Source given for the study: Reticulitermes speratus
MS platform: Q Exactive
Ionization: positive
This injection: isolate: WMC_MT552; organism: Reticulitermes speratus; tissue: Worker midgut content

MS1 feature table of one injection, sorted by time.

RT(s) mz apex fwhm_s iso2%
1864 304.2664 5.1e4 75 -
1864 625.5198 4.1e4 8 -
1864 929.5138 3.8e4 10 -
1864 649.4657 3.4e4 10 -
1864 679.4551 3.2e4 16 -
1864 886.5527 2.8e4 12 -
1866 945.4870 3.2e4 8 -
1866 348.0708 2.4e4 44 -
1866 432.2804 2.2e4 46 -
1868 482.4206 6.1e4 10 -
1868 522.1503 4.3e4 10 -
1868 304.2628 3.3e4 36 -
1870 718.5389 1.2e5 36 -
1872 661.5281 1.2e5 16 -
1872 905.5136 9.5e4 14 -
1872 710.4732 6.0e4 10 -
1872 739.5151 5.1e4 18 -
1872 983.4561 4.6e4 12 -
1872 915.4690 4.6e4 10 -
1872 594.5250 4.2e4 37 -
1872 719.5710 3.3e4 10 -
1872 744.2608 2.8e4 16 -
1872 998.4239 2.7e4 12 -
1874 921.4879 1.1e5 12 -
1874 937.4617 4.9e4 8 -
1874 967.4837 4.8e4 8 -
1874 914.4641 4.8e4 10 -
1874 917.4712 4.1e4 12 -
1874 982.4512 3.1e4 10 -
1874 778.5366 2.7e4 27 -
1876 696.5415 5.1e4 10 -
1876 856.5687 3.2e4 17 -
1876 565.3627 2.6e4 106 -
1876 691.5748 2.2e4 12 -
1878 681.2542 2.9e4 18 -
1878 658.5091 2.8e4 22 -
1878 379.0978 2.6e4 43 -
1878 790.5922 2.6e4 16 -
1880 766.5245 4.5e4 20 -
1882 676.4918 1.0e5 15 -
1882 631.5179 3.7e4 21 -
1884 409.3829 5.3e4 15 -
1884 715.4787 3.9e4 13 -
1884 761.2212 3.8e4 27 -
1884 490.4619 3.4e4 9 -
1885 699.5060 8.8e4 11 -
1885 377.0184 2.9e4 51 -
1885 230.1237 2.4e4 49 -
1887 457.2716 3.0e4 41 -
1889 764.5444 5.4e4 10 -
1891 644.5226 5.0e4 7 -
1891 287.0890 2.1e4 48 -
1892 924.2712 8.5e4 11 76
1892 688.4913 8.3e4 14 -
1892 508.4362 7.3e4 10 -
1892 236.9083 4.9e4 240 -
1892 646.5047 2.8e4 12 -
1894 681.2532 2.4e4 18 -
1896 361.9128 2.8e4 45 -
1896 306.8941 2.5e4 236 -
1896 388.8574 2.3e4 41 -
1897 866.5759 7.2e4 12 -
1897 683.5102 5.7e4 18 -
1900 714.5082 7.7e4 22 -
1901 645.5136 7.0e4 16 -
1901 665.4394 6.3e4 11 -
1901 679.4552 4.8e4 8 -
1901 304.2336 2.7e4 20 -
1901 548.4317 2.4e4 9 -
1901 386.2536 2.3e4 64 -
1903 665.4999 9.3e4 21 -
1903 399.3622 3.5e4 11 -
1903 649.4651 3.0e4 7 -
1903 278.8932 2.5e4 27 -
1905 804.5524 1.3e5 14 -
1905 676.4917 1.0e5 11 -
1905 820.5264 9.1e4 12 -
1905 902.5769 4.0e4 9 -
1905 866.5226 2.9e4 12 -
1905 493.3657 2.5e4 8 -
1905 306.8864 2.1e4 16 -
1907 786.5294 6.3e4 27 -
1907 285.2060 3.4e4 30 -
1907 817.4008 2.5e4 51 -
1907 273.0620 2.3e4 111 -
1909 814.5212 8.0e4 19 -
1909 472.4362 7.1e4 15 -
1909 830.4939 5.0e4 17 -
1909 681.4738 4.4e4 20 -
1909 790.5598 4.1e4 11 -
1909 676.2983 2.6e4 25 -
1909 313.1435 2.2e4 75 -
1911 807.5738 1.1e5 31 -
1911 1231.7426 5.1e4 7 -
1911 787.5613 4.6e4 7 -
1914 890.5766 6.0e4 12 -
1914 732.5203 4.6e4 10 -
1914 378.9779 3.6e4 38 -
1914 235.1904 2.7e4 31 -
1914 310.8405 2.4e4 49 -
1914 387.9521 2.3e4 127 -
1916 522.5977 4.5e4 10 -
1916 369.3515 3.5e4 10 -
1916 570.4578 3.3e4 76 -
1916 239.1430 2.9e4 45 -
1916 340.0633 2.4e4 123 -
1919 360.9903 8.4e4 19 -
1919 872.5409 6.6e4 35 -
1919 766.5240 5.4e4 19 -
1919 702.5078 4.8e4 18 -
1919 252.8821 4.0e4 40 -
1919 339.9043 2.4e4 57 -
1921 665.4398 6.4e4 13 -
1921 649.4652 4.6e4 9 -
1921 680.5465 4.5e4 11 -
1921 698.5580 3.0e4 8 -
1921 321.2060 2.9e4 21 -
1922 513.8434 3.2e4 22 -
1922 343.1646 3.2e4 22 -
1922 241.1224 2.4e4 22 -
1925 765.5255 6.7e4 10 -
1925 871.5308 6.5e4 8 -
1925 349.9972 4.1e4 45 -
1925 322.8682 3.8e4 41 -
1925 293.8840 3.0e4 35 -
1925 740.4656 3.0e4 117 -
1925 859.5311 2.5e4 14 -
1925 270.2792 2.4e4 81 -
1925 233.1535 2.2e4 26 -
1925 325.2920 2.2e4 49 -
1927 281.0488 1.0e5 6 -
1927 536.1318 9.5e4 8 -
1927 688.4922 8.8e4 12 -
1927 536.2001 7.1e4 8 -
1927 540.4624 4.9e4 8 -
1927 384.3471 4.7e4 71 -
1927 411.3618 4.4e4 10 -
1927 446.2914 4.4e4 29 -
1927 681.2538 4.0e4 58 -
1927 251.1493 3.8e4 22 -
1927 297.0824 3.7e4 22 -
1927 357.2358 3.3e4 75 -
1927 345.1309 2.6e4 43 -
1927 233.0935 2.3e4 57 -
1927 262.1652 2.2e4 96 -
1929 519.1399 1.3e5 10 -
1929 521.1389 9.4e4 12 -
1929 533.3414 8.2e4 10 -
1929 787.5295 8.0e4 14 -
1929 520.1393 7.7e4 12 -
1929 909.5471 7.6e4 12 -
1929 468.3045 7.0e4 24 -
1929 503.1075 5.9e4 10 -
1929 490.3179 4.0e4 77 -
1929 330.0085 3.8e4 16 -
1929 810.5293 3.6e4 35 -
1929 380.0170 3.1e4 20 -
1929 609.3889 3.0e4 150 -
1929 345.9394 2.9e4 63 -
1929 229.1434 2.4e4 99 -
1929 337.1963 2.2e4 32 -
1931 716.5621 7.9e4 16 -
1931 697.2273 3.3e4 34 -
1931 254.8810 2.6e4 96 -
1931 653.4159 2.4e4 20 -
1931 231.9709 2.3e4 8 -
1933 745.5867 7.6e4 12 -
1933 258.8994 3.7e4 73 -
1933 256.2634 2.5e4 44 -
1937 679.4547 5.7e4 10 -
1937 285.9690 5.0e4 71 -
1937 713.5214 3.6e4 12 -
1937 441.8881 3.1e4 16 -
1937 645.5079 2.5e4 37 -
1939 778.4787 1.1e5 12 -
1939 784.4885 5.9e4 10 -
1939 480.4778 5.8e4 10 -
1939 586.4388 5.7e4 8 -
1939 800.4601 4.1e4 10 -
1939 702.5366 2.2e4 35 -
1941 764.5231 1.2e5 10 -
1941 683.5121 3.6e4 16 -
1941 864.5971 2.7e4 10 -
1941 244.1907 2.4e4 148 -
1943 368.3886 7.9e4 12 -
1943 251.1641 2.3e4 78 -
1943 264.9608 2.3e4 23 -
1945 822.5250 3.8e4 16 -
1945 816.5060 3.5e4 18 -
1945 512.3313 3.0e4 15 -
1945 916.5694 3.0e4 60 -
1945 348.9218 2.5e4 18 -
1945 254.0312 2.4e4 156 -
1945 422.2903 2.2e4 25 -
1945 302.9338 2.2e4 62 -
1947 675.5439 1.1e5 23 -
1947 814.5217 6.1e4 18 -
1947 510.4885 5.7e4 12 -
1947 830.4954 5.7e4 14 -
1947 532.4708 3.2e4 8 -
1947 702.5076 3.0e4 14 -
1947 548.4450 2.9e4 8 -
1947 834.2399 2.7e4 36 -
1947 392.9938 2.5e4 62 -
1949 859.5318 7.5e4 14 -
1949 697.5263 3.6e4 14 -
1949 323.9316 2.4e4 35 -
1951 875.5044 5.6e4 17 -
1951 728.5231 4.1e4 12 -
1951 222.1700 2.2e4 60 -
1951 223.9885 2.1e4 17 -
1953 837.5493 3.3e4 11 -
1955 745.5861 1.1e5 27 -
1955 728.4635 8.5e4 9 -
1955 734.4725 3.6e4 9 -
1955 774.4606 2.7e4 9 -
1957 664.4915 4.1e4 13 -
1957 658.5095 2.6e4 13 -
1958 785.5886 7.5e4 22 -
1958 606.4863 6.4e4 11 -
1958 724.5717 2.4e4 25 -
1958 742.5767 2.2e4 11 -
1958 672.5023 2.1e4 13 -
1960 705.4710 3.0e4 23 -
1960 327.9043 2.7e4 67 -
1960 549.3918 2.5e4 9 -
1962 683.4890 1.1e5 16 -
1962 808.5861 7.8e4 12 -
1962 691.5394 7.8e4 16 -
1962 624.5720 6.3e4 40 -
1962 689.4973 4.9e4 8 -
1962 904.5927 4.1e4 11 -
1962 431.2385 2.9e4 23 -
1964 700.5728 9.7e4 23 -
1964 738.5294 4.0e4 21 -
1964 391.2979 2.2e4 48 -
1966 632.5100 4.0e4 12 -
1966 676.2981 2.4e4 34 -
1968 548.4678 1.3e5 11 -
1968 569.3974 9.7e4 11 -
1968 917.4843 7.8e4 13 -
1968 531.4402 5.3e4 8 -
1968 530.4336 5.0e4 11 -
1968 919.4869 4.7e4 17 -
1968 553.4232 4.2e4 8 -
1968 939.4769 4.0e4 10 -
1968 984.4663 3.4e4 11 -
1968 238.0637 2.8e4 158 -
1968 243.0427 2.5e4 42 -
1968 355.2843 2.1e4 24 -
1970 907.5297 1.1e5 13 -
1970 728.5235 5.8e4 12 -
1970 554.4784 5.6e4 29 -
1970 575.4076 4.0e4 34 -
1970 916.4805 4.0e4 12 -
1970 985.4721 3.6e4 13 -
1970 969.4997 3.4e4 8 -
1970 304.2336 3.4e4 42 -
1970 729.5917 2.8e4 14 -
1970 590.4550 2.8e4 8 -
1970 933.5305 2.6e4 8 -
1970 226.1800 2.5e4 30 -
1970 513.8428 2.3e4 14 -
1972 658.5275 9.7e4 12 -
1972 534.4886 7.0e4 10 -
1972 447.3964 6.6e4 92 -
1972 464.4230 4.9e4 90 -
1972 343.1645 4.1e4 31 -
1974 544.4573 5.2e4 10 -
1974 657.5337 3.6e4 27 -
1974 387.9521 3.0e4 58 -
1974 794.3261 2.5e4 21 -
1974 241.2162 2.4e4 149 -
1974 476.3070 2.4e4 25 -
1974 361.9129 2.3e4 47 -
1976 750.4451 8.1e4 13 -
1976 734.4714 7.6e4 13 -
1976 722.5570 6.5e4 21 -
1976 332.2794 3.8e4 45 -
1976 766.4188 3.3e4 8 -
1976 739.5329 2.7e4 18 -
1978 698.5205 8.4e4 11 -
1978 774.4600 6.1e4 11 -
1978 730.5837 4.1e4 15 -
1978 598.5047 3.7e4 17 -
1978 549.4879 2.6e4 9 -
1978 381.8411 2.2e4 33 -
1981 320.8694 6.8e4 497 -
1983 766.5600 5.8e4 11 -
1983 560.4673 5.2e4 11 -
1983 762.5289 4.7e4 31 -
1983 858.4954 4.6e4 11 -
1983 917.5436 4.2e4 17 -
1983 398.7618 3.7e4 23 -
1983 542.4332 3.1e4 8 -
1983 638.6083 3.1e4 9 -
1983 880.4796 3.1e4 19 -
1983 318.2274 2.8e4 39 -
1983 792.5398 2.4e4 8 -
1983 428.8864 2.2e4 25 -
1983 565.3628 2.2e4 21 -
1983 379.7506 2.2e4 19 -
1985 842.5223 7.8e4 15 -
1985 304.2300 5.2e4 429 -
1985 581.3970 3.5e4 8 -
1985 228.9785 3.0e4 128 -
1987 740.5478 1.3e5 10 -
1987 868.5919 7.5e4 12 -
1987 768.5909 6.7e4 17 -
1987 595.4920 5.7e4 8 -
1987 848.5394 3.6e4 29 -
1987 864.5155 3.4e4 17 -
1987 849.5441 3.2e4 21 -
1987 910.5102 2.7e4 17 -
1987 984.4641 2.3e4 10 -
1989 638.2704 4.7e4 15 -
1989 873.5474 3.8e4 23 -
1989 256.2634 2.8e4 14 -
1989 702.5386 2.4e4 19 -
1991 603.5352 1.3e5 15 -
1991 742.5393 1.0e5 15 -
1991 687.5443 7.6e4 34 -
1991 908.5268 4.3e4 24 -
1991 917.4850 4.2e4 8 -
1991 386.2539 2.7e4 11 -
1991 239.1641 2.4e4 45 -
1991 340.0633 2.3e4 19 -
1993 769.5553 3.9e4 15 -
1993 441.8885 2.8e4 19 -
1993 293.8840 2.5e4 93 -
1993 431.2383 2.2e4 19 -
1995 846.5427 6.9e4 25 -
1995 830.5682 6.5e4 19 -
1995 718.5403 6.1e4 21 -
1995 907.6085 3.6e4 19 -
1995 786.5302 3.2e4 27 -
1995 323.9316 2.9e4 24 -
1995 354.1155 2.5e4 65 -
2000 836.6014 1.2e5 14 -
2000 576.4970 7.0e4 11 -
2000 331.9738 3.5e4 25 -
2000 663.5444 3.1e4 13 -
2000 305.2155 2.8e4 36 -
2002 789.5756 1.1e5 11 -
2002 592.4709 8.1e4 9 -
2002 447.2302 3.1e4 100 -
2002 394.3528 2.8e4 95 -
2002 251.0003 2.7e4 34 -
2002 345.9393 2.5e4 64 -
2002 306.2632 2.3e4 51 -
2002 335.2221 2.3e4 71 -
2004 803.5588 1.2e5 8 -
2004 585.3554 1.0e5 9 -
2004 952.4998 8.6e4 11 -
2004 815.0565 8.4e4 8 -
2004 784.6829 7.7e4 12 -
2004 888.5086 7.1e4 11 -
2004 900.5547 6.8e4 8 -
2004 490.3179 6.8e4 13 -
2004 401.2620 4.8e4 38 -
2004 679.4544 4.7e4 13 -
2004 571.2802 4.2e4 32 -
2004 933.5327 3.8e4 14 -
2004 318.1532 2.8e4 122 -
2004 476.3070 2.8e4 39 -
2004 235.1904 2.5e4 62 -
2004 369.1253 2.5e4 20 -
2004 289.2368 2.2e4 34 -
2006 936.5269 1.0e5 13 -
2006 511.8298 9.0e4 30 -
2006 922.4683 8.7e4 13 -
2006 783.5837 7.5e4 8 -
2006 883.5123 7.2e4 10 -
2006 904.5388 6.1e4 13 -
2006 457.2716 4.9e4 19 -
2006 313.1433 4.2e4 22 -
2006 834.2400 3.6e4 30 -
2006 287.0890 3.2e4 34 -
2006 227.2005 3.0e4 72 -
2006 243.0426 2.8e4 34 -
2006 388.3422 2.5e4 151 -
2009 906.4959 1.0e5 17 -
2009 740.5205 8.5e4 12 -
2009 647.5492 6.8e4 22 -
2009 364.9865 3.9e4 77 -
2009 1011.5500 3.6e4 19 -
2009 591.5393 2.8e4 12 -
2010 595.4908 1.1e5 10 -
2010 611.4650 1.0e5 11 -
2010 727.5374 4.6e4 13 -
2010 681.5316 3.7e4 40 -
2010 251.1851 3.2e4 99 -
2010 241.1223 2.6e4 79 -
2012 812.5450 7.9e4 44 -
2012 660.5530 6.5e4 30 -
2012 304.2663 6.3e4 57 -
2012 302.9337 3.6e4 21 -
2012 444.4196 3.6e4 15 -
2012 354.1153 2.4e4 26 -
2012 269.0629 2.3e4 21 -
